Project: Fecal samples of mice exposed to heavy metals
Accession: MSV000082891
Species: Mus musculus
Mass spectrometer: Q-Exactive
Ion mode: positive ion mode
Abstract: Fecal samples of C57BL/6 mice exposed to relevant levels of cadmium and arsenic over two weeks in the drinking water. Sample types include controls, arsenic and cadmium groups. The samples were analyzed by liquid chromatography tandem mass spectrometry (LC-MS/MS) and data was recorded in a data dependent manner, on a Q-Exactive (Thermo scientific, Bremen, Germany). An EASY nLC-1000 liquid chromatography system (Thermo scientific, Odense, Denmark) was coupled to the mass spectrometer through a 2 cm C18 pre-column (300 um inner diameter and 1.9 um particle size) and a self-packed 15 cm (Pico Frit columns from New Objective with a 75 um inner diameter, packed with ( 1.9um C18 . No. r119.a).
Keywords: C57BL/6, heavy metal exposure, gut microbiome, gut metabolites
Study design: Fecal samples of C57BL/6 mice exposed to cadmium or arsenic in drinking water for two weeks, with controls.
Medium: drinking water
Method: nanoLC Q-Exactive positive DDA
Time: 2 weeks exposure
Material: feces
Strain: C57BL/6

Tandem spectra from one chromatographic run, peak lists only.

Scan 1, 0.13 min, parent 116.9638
        Mass     Relative
-------------------------
     70.0658          100
     71.0691           21

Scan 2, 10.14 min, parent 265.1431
        Mass     Relative
-------------------------
     72.0816           43
     93.0705           41
     95.0498           53
     95.0861           53
    105.0704           59
    107.0861           49
    109.0653           42
    119.0860           67
    120.0812           80
    121.0652           47
    131.0859           42
    135.0808          100
    145.1015           46
    147.0808           45
    159.0809           53
    159.1172           70
    161.0964           56
    165.0914           57
    173.0965           41
    173.1328           51
    175.0758           93
    175.1119           61
    187.1122           67
    201.1279           85
    203.1068           55
    211.1124           41
    229.1226           56
    247.1334           57

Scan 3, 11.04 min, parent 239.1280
        Mass     Relative
-------------------------
     67.0551           50
     71.0864           54
     81.0707           42
     87.0448           59
     93.0706           51
     95.0862           97
     99.0811           60
    105.0705           44
    107.0498           54
    107.0861           40
    109.1018           64
    113.0602           49
    115.0395           47
    119.0860           58
    121.1017           39
    123.0810          100
    133.1016           78
    137.0965           45
    147.1171           46
    161.0966           48
    175.1124           98
    179.1071           78
    193.1228           43
    193.1594           44
    203.1073           43
    221.0821           55
    221.1163           54
    221.1535           79

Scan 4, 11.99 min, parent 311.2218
        Mass     Relative
-------------------------
     67.0552           45
     81.0707           68
     93.0706           64
     95.0862           80
     97.0655           60
     99.0810           41
    105.0705           39
    107.0862           83
    109.1017           64
    111.0811           43
    119.0861           64
    121.1017           60
    123.0421           77
    123.0809           86
    125.0965           52
    131.0859           36
    133.1016           61
    135.1172           36
    137.0582           39
    137.0965           38
    145.1016           43
    147.1173           54
    149.0964           44
    159.1172           37
    161.0965           43
    179.1074           48
    195.1001          100
    275.2014           98

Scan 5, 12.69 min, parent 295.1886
        Mass     Relative
-------------------------
     67.0551            7
     81.0706           14
     83.0863           12
     93.0705           10
     95.0862           13
     97.1018            6
    107.0861           11
    109.1017           12
    111.0810            7
    119.0860            7
    121.1016           13
    123.0809           12
    123.1171            6
    125.0965            7
    133.1016           10
    135.1173            9
    137.0967            5
    147.1171           12
    149.1329            6
    151.1122            6
    159.1172            7
    163.1120            6
    175.1124            6
    250.1113            7
    259.1695            7
    277.1806            7
    277.2165           11
    295.1884          100

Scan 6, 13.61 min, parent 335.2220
        Mass     Relative
-------------------------
     70.0660           41
     81.0706           73
     93.0706           55
     95.0862           92
    105.0703           44
    107.0862           63
    109.0655           43
    109.1017           77
    116.0710           98
    119.0860           53
    121.1016           83
    123.0808           62
    123.1171           46
    133.1014           67
    135.1169           41
    137.0964           42
    145.1018           46
    147.1173           61
    159.1170           44
    163.1122           37
    175.1490           38
    187.1485           38
    259.2061           99
    271.2063           85
    289.2169           91
    299.2014          100
    317.2123           69
    335.2227           74

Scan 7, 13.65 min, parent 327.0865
        Mass     Relative
-------------------------
     81.0706           41
     86.0972           59
     95.0861           46
     99.0810           43
    107.0861           38
    111.0810           50
    121.1016           41
    123.0809           53
    125.0965           38
    132.1023           57
    135.1171           51
    165.0551           80
    209.0449           37
    223.0757           49
    225.0917           46
    235.0762           44
    239.0710           42
    249.0554           39
    253.0865          100
    263.0708           78
    263.2006           76
    267.0658           66
    273.1857           43
    281.0816           76
    291.0660           48
    291.1963           64
    309.0766           72
    327.0866           59

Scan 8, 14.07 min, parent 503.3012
        Mass     Relative
-------------------------
     86.0972           95
     95.0862           81
    107.0860           56
    109.1018           66
    119.0860           75
    121.0652           69
    121.1019           67
    123.0809           50
    133.1013           56
    145.1016           72
    147.1171           82
    159.1170           96
    161.0965           55
    161.1332           81
    171.1169           56
    173.1330           83
    175.1126           55
    175.1489           70
    185.1329           56
    187.1483           58
    189.1277           70
    191.1436           54
    203.1438           72
    205.1229          100
    247.1432           47
    393.2790           54
    423.2885           48
    485.3289           71

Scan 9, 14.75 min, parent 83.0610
        Mass     Relative
-------------------------
     55.0552          100
     74.0976            5
     83.0611           38

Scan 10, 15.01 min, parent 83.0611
        Mass     Relative
-------------------------
     55.0553          100
     83.0610           47

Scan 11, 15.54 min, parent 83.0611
        Mass     Relative
-------------------------
     55.0553          100
     83.0611           43

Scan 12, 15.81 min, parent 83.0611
        Mass     Relative
-------------------------
     55.0552          100
     66.2969            5
     83.0611           36

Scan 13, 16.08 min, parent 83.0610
        Mass     Relative
-------------------------
     55.0553          100
     83.0610           29

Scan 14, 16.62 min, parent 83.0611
        Mass     Relative
-------------------------
     55.0552          100
     57.0437            8
     83.0611           58

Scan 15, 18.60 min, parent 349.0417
        Mass     Relative
-------------------------
     61.0116          100
    223.8792            6
    283.0291           24

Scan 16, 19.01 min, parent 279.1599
        Mass     Relative
-------------------------
     57.0710           20
     86.0972           29
    120.0814            8
    149.0238          100
